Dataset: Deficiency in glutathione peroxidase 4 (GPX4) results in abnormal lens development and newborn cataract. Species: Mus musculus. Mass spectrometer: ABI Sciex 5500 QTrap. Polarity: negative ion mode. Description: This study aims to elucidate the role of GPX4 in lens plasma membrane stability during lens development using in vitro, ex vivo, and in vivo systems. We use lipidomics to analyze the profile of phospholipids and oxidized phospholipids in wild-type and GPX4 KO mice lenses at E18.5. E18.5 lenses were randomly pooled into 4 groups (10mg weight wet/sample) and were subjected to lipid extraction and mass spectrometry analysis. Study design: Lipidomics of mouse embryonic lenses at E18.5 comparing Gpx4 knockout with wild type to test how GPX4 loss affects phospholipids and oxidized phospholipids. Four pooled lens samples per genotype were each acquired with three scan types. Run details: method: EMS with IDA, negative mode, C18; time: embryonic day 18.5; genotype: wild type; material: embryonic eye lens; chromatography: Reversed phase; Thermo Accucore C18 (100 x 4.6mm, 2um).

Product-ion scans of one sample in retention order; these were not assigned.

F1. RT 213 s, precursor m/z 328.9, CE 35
112.2; 40
174.4; 38
180.4; 17
182.5; 34
184.2; 12
198.0; 4
202.6; 15
204.3; 25
208.1; 3
214.3; 20
220.2; 11
222.3; 29
232.0; 10
240.4; 28
242.4; 14
244.3; 65
246.8; 3
248.5; 21
260.4; 18
262.5; 13
268.4; 70
288.4; 18
299.0; 3
300.4; 8
308.3; 100
309.2; 3
310.5; 32

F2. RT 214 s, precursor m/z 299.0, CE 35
124.2; 26
128.0; 16
150.3; 17
154.4; 50
166.3; 18
168.4; 43
170.2; 38
194.3; 26
196.4; 81
196.9; 21
204.8; 8
208.8; 8
214.4; 52
218.3; 25
230.4; 26
233.9; 5
238.4; 100
252.4; 20
254.8; 5
258.4; 48
262.2; 7
277.9; 9
278.4; 44
299.4; 50

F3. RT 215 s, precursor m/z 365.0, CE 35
118.4; 12
149.4; 15
170.1; 9
180.7; 11
190.7; 10
194.7; 15
198.6; 13
203.0; 9
216.2; 10
218.5; 22
220.3; 18
232.2; 10
240.2; 28
258.3; 14
260.3; 21
274.2; 28
276.2; 9
280.3; 18
284.5; 27
292.3; 67
300.3; 8
304.3; 78
318.7; 60
320.4; 11
324.4; 45
344.5; 100
345.7; 9
346.4; 9

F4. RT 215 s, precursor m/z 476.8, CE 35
302.4; 8
304.4; 20
306.5; 9
308.5; 9
310.4; 8
312.4; 30
314.7; 12
328.5; 15
330.4; 11
332.4; 27
336.2; 8
340.4; 8
341.5; 9
342.2; 8
352.4; 18
354.5; 10
356.4; 11
368.4; 7
372.5; 22
376.3; 20
392.4; 12
396.6; 23
412.2; 16
416.4; 33
436.4; 28
456.5; 35
458.3; 8
476.5; 100

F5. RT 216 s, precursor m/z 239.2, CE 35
102.2; 9
108.3; 12
119.1; 21
128.2; 9
130.3; 50
132.2; 9
134.4; 18
154.4; 69
155.0; 24
155.9; 7
158.2; 2
166.2; 20
170.3; 51
174.3; 46
178.2; 35
190.5; 12
194.4; 98
198.4; 94
210.7; 14
218.6; 100
220.6; 17
222.3; 13

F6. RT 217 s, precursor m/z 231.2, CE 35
114.9; 2
132.1; 18
136.3; 8
142.7; 13
146.4; 30
162.6; 14
164.0; 17
168.4; 19
170.6; 18
182.3; 19
184.5; 100
186.6; 31
187.5; 5
189.8; 8
190.7; 31
210.3; 57

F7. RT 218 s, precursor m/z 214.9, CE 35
154.2; 3
155.5; 67
156.4; 100
157.2; 16
166.5; 15

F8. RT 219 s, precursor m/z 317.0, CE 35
140.2; 20
164.5; 39
168.3; 33
172.7; 36
180.4; 24
190.6; 35
192.3; 76
200.1; 13
202.8; 14
207.1; 6
208.2; 6
212.3; 45
214.4; 21
216.1; 15
218.7; 20
220.1; 13
228.8; 14
230.4; 23
232.5; 81
248.1; 25
252.1; 10
256.5; 52
270.5; 100
272.3; 24
274.3; 13
276.3; 80
296.3; 61
298.3; 63

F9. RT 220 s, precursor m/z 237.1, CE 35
102.3; 16
130.2; 10
132.3; 24
152.2; 29
172.5; 19
176.4; 44
180.4; 19
190.7; 19
192.4; 6
196.1; 77
208.6; 71
216.4; 100
217.2; 16
237.1; 29

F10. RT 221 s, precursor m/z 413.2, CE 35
204.4; 24
225.1; 17
231.8; 13
236.7; 14
238.8; 18
244.8; 22
248.1; 22
268.5; 33
280.5; 14
284.2; 19
288.3; 25
298.3; 21
304.4; 50
306.3; 32
308.6; 35
312.4; 19
316.7; 27
326.3; 15
328.4; 17
332.4; 78
333.7; 14
344.4; 31
352.6; 94
354.5; 33
366.4; 19
368.3; 35
372.4; 100
392.4; 96

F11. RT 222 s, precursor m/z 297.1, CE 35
112.0; 18
128.1; 3
140.2; 5
146.4; 4
164.4; 11
168.2; 15
180.3; 6
188.2; 3
192.5; 5
197.2; 3
200.5; 20
214.3; 12
228.2; 12
231.3; 4
232.3; 100
236.4; 20
252.0; 3
252.6; 5
256.2; 9
268.6; 6
276.4; 40
276.9; 4
278.5; 15
297.5; 4

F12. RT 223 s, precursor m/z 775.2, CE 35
304.4; 39
350.7; 34
358.3; 44
396.4; 36
398.5; 44
424.7; 44
428.4; 39
444.3; 38
450.5; 56
472.6; 33
490.5; 36
504.4; 44
510.4; 29
516.7; 38
520.5; 31
522.4; 74
524.4; 37
550.5; 74
562.4; 100
568.5; 33
570.5; 67
590.6; 62
600.6; 40
656.8; 31
674.6; 79
690.9; 34
694.7; 57
754.6; 38

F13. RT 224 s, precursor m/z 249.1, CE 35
120.4; 57
144.0; 12
160.6; 21
164.8; 79
176.4; 19
180.4; 69
188.2; 64
198.9; 21
200.1; 7
204.2; 7
208.2; 76
210.2; 19
220.1; 14
228.4; 100
230.1; 14

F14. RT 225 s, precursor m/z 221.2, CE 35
112.3; 24
116.3; 16
132.4; 17
136.3; 23
148.0; 5
152.3; 9
154.3; 100
155.2; 12
156.3; 51
157.2; 4
158.1; 3
160.3; 19
166.2; 3
172.4; 29
174.4; 34
174.9; 8
176.4; 47
180.4; 44
181.2; 11
192.4; 25
200.3; 40
201.1; 3
202.7; 9
219.3; 2

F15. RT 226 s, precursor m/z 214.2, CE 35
155.4; 100
156.4; 15

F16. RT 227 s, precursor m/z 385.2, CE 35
132.3; 13
170.4; 7
192.5; 7
200.1; 10
202.8; 8
216.5; 13
220.4; 10
232.3; 17
236.4; 25
242.4; 17
254.5; 9
256.1; 9
258.3; 11
260.3; 36
280.4; 33
282.3; 26
298.5; 31
300.6; 26
304.5; 27
316.2; 20
320.4; 19
324.4; 44
338.4; 11
338.8; 12
340.4; 25
344.4; 72
346.3; 10
364.4; 100

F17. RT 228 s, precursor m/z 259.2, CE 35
110.2; 12
130.0; 2
132.0; 15
146.5; 19
150.2; 18
154.3; 74
166.4; 13
170.2; 17
174.3; 68
178.5; 32
190.6; 14
192.3; 54
194.4; 46
196.2; 11
198.4; 40
202.6; 13
210.2; 15
210.9; 15
218.6; 87
229.9; 4
230.4; 12
238.4; 100
240.2; 35

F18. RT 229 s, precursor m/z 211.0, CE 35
116.4; 13
122.3; 19
134.4; 6
138.2; 26
140.3; 10
142.4; 45
144.0; 5
146.5; 69
156.3; 30
166.3; 62
170.5; 25
172.3; 71
174.5; 17
182.2; 26
190.5; 100
192.3; 14

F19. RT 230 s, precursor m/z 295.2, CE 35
110.1; 8
128.5; 14
129.9; 4
140.5; 9
142.5; 18
144.5; 11
162.8; 9
170.4; 42
180.2; 4
180.9; 10
182.4; 21
190.5; 11
191.2; 19
205.2; 7
208.2; 12
209.2; 6
210.4; 15
214.2; 21
226.3; 19
230.3; 37
232.2; 5
234.3; 35
237.4; 38
246.3; 17
254.3; 100
266.3; 39
274.3; 77
276.2; 88

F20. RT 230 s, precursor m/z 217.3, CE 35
112.2; 7
118.3; 2
132.3; 15
146.3; 4
148.3; 6
152.3; 17
153.0; 3
155.5; 4
156.4; 16
166.5; 7
170.3; 3
171.5; 100
176.3; 5
195.8; 3
196.6; 7
198.9; 5
215.5; 3
217.4; 5

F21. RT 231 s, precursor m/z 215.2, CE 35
155.3; 36
155.8; 26
156.4; 100
194.3; 13

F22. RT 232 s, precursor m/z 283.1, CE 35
108.3; 11
157.0; 8
158.4; 9
162.7; 12
165.5; 19
166.3; 16
170.1; 17
178.3; 52
179.0; 27
180.3; 19
186.3; 12
192.2; 13
202.2; 25
203.0; 3
210.1; 9
210.8; 5
214.3; 40
216.4; 37
222.4; 100
223.3; 16
234.4; 37
237.7; 9
238.5; 52
239.8; 49
242.4; 67
254.3; 16
262.4; 75
283.2; 12

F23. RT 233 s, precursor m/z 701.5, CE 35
120.3; 22
336.6; 17
366.6; 28
375.6; 50
376.5; 28
381.7; 11
414.5; 56
417.4; 72
419.3; 11
429.3; 44
444.1; 67
448.4; 33
449.5; 11
456.4; 56
457.4; 44
460.5; 50
481.5; 33
493.5; 17
496.3; 33
497.6; 22
508.3; 39
510.6; 17
569.5; 22
582.6; 22
601.7; 100
661.4; 78
683.3; 22
701.7; 94

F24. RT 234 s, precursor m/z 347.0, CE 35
144.1; 7
148.2; 8
170.9; 8
182.2; 5
194.3; 13
198.6; 16
202.4; 13
210.4; 10
212.2; 5
214.1; 7
220.3; 7
222.5; 13
224.3; 10
240.5; 10
242.2; 7
248.4; 17
250.3; 10
262.2; 7
266.3; 24
278.3; 8
286.4; 12
292.1; 13
298.4; 10
300.6; 17
302.4; 13
306.5; 100
326.5; 93
328.3; 12

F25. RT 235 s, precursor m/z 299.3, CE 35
124.0; 6
136.4; 11
142.2; 4
150.1; 6
154.3; 25
164.2; 3
166.1; 13
174.3; 27
176.2; 3
186.4; 11
192.3; 16
194.4; 16
195.1; 12
196.1; 17
196.4; 26
210.2; 13
214.3; 21
215.0; 3
218.4; 11
230.3; 9
238.4; 100
250.4; 12
251.5; 6
252.5; 11
258.3; 5
277.8; 6
278.5; 55
280.6; 13

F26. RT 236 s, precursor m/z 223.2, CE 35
108.2; 11
116.3; 63
130.3; 12
132.2; 2
134.2; 14
142.6; 7
154.6; 51
155.3; 15
156.0; 12
158.3; 56
174.5; 6
176.4; 16
178.4; 15
182.5; 73
194.6; 29
202.3; 100
202.8; 12
203.8; 15
204.3; 11

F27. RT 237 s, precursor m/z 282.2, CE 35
121.0; 25
135.3; 12
138.2; 6
154.4; 22
166.7; 37
171.4; 91
173.2; 4
177.4; 95
182.1; 9
195.4; 15
197.3; 53
213.9; 3
216.6; 16
217.4; 34
235.5; 54
237.6; 47
241.2; 36
242.3; 12
254.4; 30
261.5; 58
262.5; 16
264.2; 2
282.4; 100

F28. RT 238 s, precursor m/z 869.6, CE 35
334.3; 12
373.6; 62
378.6; 17
397.2; 12
403.5; 58
424.3; 12
433.3; 10
487.9; 100
495.5; 31
510.5; 15
521.5; 17
531.4; 40
540.6; 12
541.8; 25
551.9; 19
561.6; 12
572.7; 12
585.3; 38
591.7; 25
665.2; 17
671.7; 33
683.7; 19
689.7; 15
721.8; 12
745.5; 12
769.7; 21
784.7; 15
869.9; 29

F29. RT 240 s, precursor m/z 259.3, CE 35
130.2; 4
154.4; 59
156.3; 24
168.5; 12
174.3; 44
178.4; 12
188.1; 4
190.1; 3
191.1; 4
192.3; 22
194.3; 21
196.4; 9
198.3; 28
198.8; 12
210.2; 3
211.2; 3
212.7; 9
213.5; 45
214.2; 12
215.2; 2
218.4; 29
219.1; 2
220.8; 2
238.4; 100
240.4; 29
259.3; 26

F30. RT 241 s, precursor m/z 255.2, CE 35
104.2; 10
130.2; 17
138.4; 7
142.2; 24
146.3; 8
152.1; 48
157.2; 11
158.1; 3
170.4; 100
182.5; 31
186.4; 6
186.9; 4
190.4; 12
192.0; 11
194.4; 14
204.4; 7
209.9; 8
210.5; 30
214.3; 48
234.4; 31
235.2; 3
236.5; 9
236.8; 2
255.2; 14

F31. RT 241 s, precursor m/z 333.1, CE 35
116.0; 10
186.2; 5
188.4; 21
189.4; 9
200.8; 8
204.2; 13
206.2; 3
208.4; 21
214.2; 2
218.4; 9
228.4; 39
230.2; 9
230.8; 6
236.4; 10
244.4; 36
248.3; 13
250.6; 10
252.4; 18
264.5; 23
268.7; 4
272.5; 35
284.5; 11
288.4; 10
292.3; 71
304.5; 8
312.4; 100
314.3; 17
333.4; 22

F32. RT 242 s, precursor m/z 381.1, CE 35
171.4; 45
178.5; 4
206.3; 11
207.2; 11
207.8; 11
216.5; 6
232.5; 6
236.2; 5
248.5; 7
256.3; 17
272.3; 7
276.4; 11
280.3; 22
295.6; 10
296.4; 5
300.3; 46
305.9; 5
310.4; 17
312.4; 14
316.5; 24
320.4; 49
322.5; 6
332.5; 14
336.3; 13
340.4; 100
341.4; 7
360.5; 71
361.8; 8

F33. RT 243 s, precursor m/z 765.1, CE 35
298.2; 38
304.4; 17
314.5; 22
350.5; 25
354.4; 27
355.6; 19
400.3; 25
408.5; 20
428.5; 17
438.4; 32
446.5; 19
474.6; 30
476.4; 18
480.5; 30
496.6; 22
500.5; 30
509.5; 22
524.6; 23
540.5; 28
562.7; 20
578.7; 19
580.6; 31
624.5; 34
641.0; 21
644.6; 19
704.9; 25
744.6; 18
764.7; 100

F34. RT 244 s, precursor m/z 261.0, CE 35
154.3; 17
156.4; 4
170.3; 3
192.3; 4
196.2; 4
214.5; 100
216.2; 4
220.5; 5
240.4; 11

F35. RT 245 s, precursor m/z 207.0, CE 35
118.3; 25
137.0; 4
140.1; 9
146.9; 8
149.1; 7
162.3; 100
166.3; 27
178.3; 6
179.2; 12
186.3; 21
187.0; 6

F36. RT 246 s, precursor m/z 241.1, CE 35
116.3; 49
130.4; 17
132.5; 100
154.5; 54
156.3; 25
164.9; 5
172.4; 16
180.2; 12
192.4; 15
194.4; 7
196.5; 72
198.3; 22
200.5; 9
220.4; 95
222.5; 9
241.4; 30

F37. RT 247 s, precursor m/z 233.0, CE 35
116.2; 27
144.5; 12
156.4; 13
160.6; 7
166.3; 12
184.4; 7
186.5; 100
188.2; 3
193.0; 3
204.2; 13
205.0; 2
212.5; 50
214.3; 72
233.4; 23

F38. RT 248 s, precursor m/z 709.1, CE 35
301.0; 41
304.4; 44
318.4; 92
352.1; 42
378.4; 47
392.6; 61
408.5; 61
420.4; 41
438.3; 86
440.7; 46
444.4; 56
447.4; 41
452.5; 39
456.3; 56
458.5; 86
464.4; 75
472.5; 71
484.5; 68
504.5; 68
524.5; 93
542.5; 36
544.6; 71
562.5; 73
564.4; 93
588.6; 90
648.7; 93
668.8; 80
688.7; 100

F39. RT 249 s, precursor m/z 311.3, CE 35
130.4; 15
137.3; 19
140.7; 22
168.5; 17
177.0; 5
180.0; 6
182.5; 27
183.0; 12
204.2; 14
204.9; 4
206.6; 16
222.0; 9
222.5; 21
224.2; 14
226.3; 30
244.3; 5
246.4; 17
248.5; 24
250.5; 48
264.1; 17
266.4; 14
267.0; 5
270.3; 100
273.9; 5
274.4; 24
290.5; 69
291.3; 4
292.5; 46

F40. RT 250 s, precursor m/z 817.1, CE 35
312.5; 39
332.4; 33
336.3; 52
371.0; 67
386.3; 33
416.3; 100
444.5; 39
448.3; 52
464.3; 43
474.4; 48
486.5; 39
490.6; 76
495.0; 41
518.5; 37
520.8; 44
532.6; 41
536.4; 46
546.7; 37
556.8; 44
566.6; 35
592.4; 39
593.0; 41
688.6; 41
716.5; 69
736.7; 37
776.8; 37
796.6; 74
816.8; 89

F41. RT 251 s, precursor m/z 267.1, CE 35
116.4; 4
132.4; 5
152.5; 2
162.3; 22
176.4; 11
182.3; 9
198.2; 4
198.8; 3
202.3; 6
206.3; 10
216.4; 8
220.5; 100
222.5; 19
226.3; 19
246.0; 9
246.5; 22
248.8; 3

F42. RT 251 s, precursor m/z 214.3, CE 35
155.4; 100
156.3; 9
157.3; 7

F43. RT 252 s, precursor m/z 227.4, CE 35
122.1; 2
138.3; 19
142.4; 43
144.2; 2
145.3; 13
158.5; 12
162.4; 50
163.4; 35
164.5; 14
166.2; 20
178.3; 19
179.1; 2
182.5; 35
186.2; 7
187.1; 13
198.2; 17
199.4; 15
206.4; 19
207.4; 14
208.6; 14
227.4; 100

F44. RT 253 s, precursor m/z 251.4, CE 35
118.2; 11
121.2; 27
166.0; 7
178.4; 13
178.8; 8
179.3; 5
182.4; 16
186.4; 19
190.2; 3
206.4; 27
207.0; 4
210.2; 12
211.2; 21
213.7; 17
214.6; 100
222.9; 50
230.4; 23
231.4; 18
251.3; 42

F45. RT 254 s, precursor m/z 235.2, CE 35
110.3; 8
116.4; 8
118.1; 10
128.5; 4
142.4; 20
146.4; 10
150.3; 21
152.3; 4
162.3; 7
166.2; 22
170.3; 13
186.4; 16
194.4; 59
205.2; 3
206.5; 58
214.3; 100
216.4; 53
235.4; 22

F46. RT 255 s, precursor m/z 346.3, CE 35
239.2; 2
300.8; 7
329.7; 3
330.6; 100
332.0; 2
346.6; 68

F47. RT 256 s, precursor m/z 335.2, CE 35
146.8; 9
166.1; 7
170.3; 14
182.8; 3
186.4; 7
188.3; 7
190.5; 23
204.5; 13
210.4; 24
226.9; 3
228.2; 7
230.4; 34
232.1; 4
246.4; 8
250.9; 5
252.1; 8
254.4; 23
266.5; 13
270.3; 4
274.4; 24
290.7; 7
294.3; 33
297.9; 4
306.5; 12
307.2; 4
314.4; 100
316.5; 20
317.0; 4

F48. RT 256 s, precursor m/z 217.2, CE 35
152.7; 50
154.5; 5
156.3; 100
176.3; 33
188.3; 79
196.3; 90
198.2; 31

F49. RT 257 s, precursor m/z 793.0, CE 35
314.5; 32
330.4; 58
332.6; 58
370.4; 100
374.5; 58
410.2; 39
412.5; 58
428.4; 84
438.5; 58
442.5; 42
458.5; 65
480.5; 58
498.3; 35
508.2; 29
512.5; 52
526.4; 48
544.6; 87
548.5; 81
553.7; 48
583.7; 39
592.8; 71
612.7; 32
632.7; 45
672.7; 61
712.8; 77
752.8; 61
772.5; 32
792.7; 74

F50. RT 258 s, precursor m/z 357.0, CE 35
162.5; 77
182.5; 19
192.4; 65
193.3; 31
268.2; 9
274.3; 13
276.6; 36
292.3; 12
296.3; 5
298.1; 9
310.3; 6
312.7; 17
316.5; 100
336.5; 71

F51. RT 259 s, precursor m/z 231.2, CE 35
112.3; 18
116.2; 12
126.3; 14
134.2; 5
138.2; 7
140.6; 30
142.4; 12
144.2; 11
146.3; 19
154.2; 7
166.2; 18
170.6; 15
182.4; 17
183.1; 5
184.3; 46
186.9; 6
190.3; 44
202.3; 21
210.3; 100
212.7; 22
